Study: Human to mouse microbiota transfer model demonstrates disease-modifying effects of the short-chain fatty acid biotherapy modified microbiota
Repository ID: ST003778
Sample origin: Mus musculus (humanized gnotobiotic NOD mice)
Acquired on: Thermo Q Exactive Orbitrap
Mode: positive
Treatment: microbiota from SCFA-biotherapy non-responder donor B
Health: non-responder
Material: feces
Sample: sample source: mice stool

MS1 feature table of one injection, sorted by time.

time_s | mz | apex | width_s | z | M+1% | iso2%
280 | 621.312 | 3.6e6 | 34 | - | - | -
280 | 448.281 | 2.6e6 | 14 | - | - | -
280 | 402.286 | 2.4e6 | 7 | - | - | -
280 | 510.328 | 1.6e6 | 12 | - | - | -
280 | 395.299 | 1.1e6 | 20 | - | - | -
281 | 428.301 | 3.6e6 | 10 | - | - | -
281 | 450.295 | 2.9e6 | 6 | - | - | -
281 | 436.269 | 2.5e6 | 8 | 1 | 31 | -
281 | 547.311 | 2.2e6 | 5 | 1 | 48 | -
281 | 545.291 | 2.2e6 | 7 | - | - | -
281 | 849.433 | 1.7e6 | 5 | - | - | -
281 | 325.201 | 1.6e6 | 10 | - | - | -
281 | 400.270 | 1.5e6 | 5 | - | - | -
281 | 520.280 | 1.2e6 | 14 | - | - | -
282 | 466.292 | 3.0e6 | 5 | - | - | -
282 | 434.257 | 2.6e6 | 5 | 1 | 33 | -
282 | 373.245 | 2.3e6 | 5 | - | - | -
282 | 542.271 | 2.3e6 | 7 | - | - | -
282 | 350.173 | 1.9e6 | 7 | - | - | -
282 | 609.330 | 1.9e6 | 6 | - | - | -
282 | 587.335 | 1.8e6 | 7 | - | - | -
282 | 363.257 | 1.8e6 | 14 | - | - | -
282 | 484.303 | 1.7e6 | 5 | - | - | -
282 | 393.227 | 1.7e6 | 62 | - | - | -
282 | 607.314 | 1.7e6 | 12 | - | - | -
282 | 586.343 | 1.6e6 | 39 | - | - | -
282 | 329.232 | 1.5e6 | 12 | - | - | -
282 | 423.275 | 1.4e6 | 13 | - | - | -
282 | 333.157 | 1.4e6 | 8 | - | - | -
282 | 456.284 | 1.4e6 | 4 | - | - | -
282 | 404.211 | 1.3e6 | 26 | - | - | -
282 | 433.268 | 1.2e6 | 7 | - | - | -
282 | 539.345 | 1.2e6 | 5 | - | - | -
282 | 338.172 | 1.1e6 | 7 | - | - | -
283 | 549.293 | 4.9e6 | 6 | 1 | 55 | -
283 | 541.267 | 3.0e6 | 6 | - | - | -
283 | 411.238 | 2.0e6 | 16 | - | - | -
283 | 412.241 | 1.9e6 | 30 | - | - | -
283 | 699.351 | 1.2e6 | 5 | - | - | -
283 | 369.227 | 1.2e6 | 45 | - | - | -
283 | 349.259 | 1.1e6 | 8 | - | - | -
284 | 347.243 | 2.3e6 | 7 | - | - | -
284 | 364.270 | 2.2e6 | 8 | - | - | -
284 | 410.225 | 9.9e5 | 11 | - | - | -
286 | 914.485 | 1.0e6 | 8 | - | - | -
286 | 410.164 | 9.9e5 | 6 | - | - | -
288 | 338.277 | 1.2e6 | 11 | - | - | -
289 | 413.379 | 1.0e6 | 11 | - | - | -
290 | 439.358 | 4.8e6 | 11 | - | - | -
290 | 374.328 | 4.8e6 | 13 | 1 | 20 | -
290 | 457.368 | 4.4e6 | 12 | 1 | 30 | -
290 | 357.300 | 3.0e6 | 14 | 1 | 26 | -
290 | 455.352 | 2.7e6 | 12 | - | - | -
290 | 377.267 | 2.0e6 | 11 | - | - | -
290 | 376.187 | 1.1e6 | 26 | - | - | -
290 | 339.290 | 1.0e6 | 11 | - | - | -
291 | 471.347 | 1.7e6 | 12 | - | - | -
294 | 373.275 | 3.7e6 | 12 | - | - | -
294 | 473.363 | 1.9e6 | 11 | - | - | -
295 | 355.264 | 2.7e6 | 11 | - | - | -
295 | 388.187 | 1.5e6 | 15 | - | - | -
295 | 834.612 | 1.5e6 | 7 | - | - | -
295 | 653.474 | 1.4e6 | 7 | - | - | -
296 | 460.292 | 3.8e6 | 12 | - | - | -
296 | 366.204 | 1.7e6 | 14 | - | - | -
296 | 373.198 | 1.5e6 | 41 | - | - | -
296 | 444.259 | 1.3e6 | 25 | - | - | -
296 | 817.584 | 1.2e6 | 7 | - | - | -
296 | 639.459 | 1.1e6 | 5 | - | - | -
296 | 354.203 | 1.1e6 | 15 | - | - | -
297 | 336.193 | 2.5e6 | 10 | - | - | -
297 | 292.213 | 1.9e6 | 7 | - | - | -
297 | 433.267 | 1.8e6 | 7 | - | - | -
297 | 362.173 | 1.8e6 | 9 | - | - | -
297 | 609.328 | 1.5e6 | 9 | - | - | -
297 | 251.165 | 1.5e6 | 15 | - | - | -
297 | 400.269 | 1.4e6 | 7 | - | - | -
297 | 437.194 | 1.4e6 | 38 | - | - | -
297 | 346.234 | 1.4e6 | 15 | - | - | -
297 | 319.166 | 1.4e6 | 15 | - | - | -
297 | 672.381 | 1.3e6 | 5 | - | - | -
297 | 478.266 | 1.2e6 | 11 | - | - | -
297 | 379.212 | 1.1e6 | 20 | - | - | -
297 | 635.340 | 1.1e6 | 7 | - | - | -
297 | 328.188 | 1.0e6 | 10 | - | - | -
297 | 549.294 | 5.2e6 | 6 | - | - | -
297 | 309.207 | 4.8e6 | 11 | - | - | -
297 | 311.222 | 3.3e6 | 7 | - | - | -
297 | 291.196 | 2.9e6 | 7 | - | - | -
297 | 328.224 | 2.8e6 | 10 | - | - | -
297 | 316.224 | 2.6e6 | 14 | - | - | -
297 | 484.303 | 2.1e6 | 5 | - | - | -
297 | 545.291 | 1.9e6 | 5 | - | - | -
297 | 430.267 | 1.9e6 | 7 | - | - | -
297 | 327.217 | 1.9e6 | 11 | - | - | -
297 | 444.213 | 1.8e6 | 10 | - | - | -
297 | 496.304 | 1.8e6 | 4 | - | - | -
297 | 587.333 | 1.8e6 | 7 | - | - | -
297 | 456.283 | 1.7e6 | 6 | - | - | -
297 | 364.189 | 1.6e6 | 15 | - | - | -
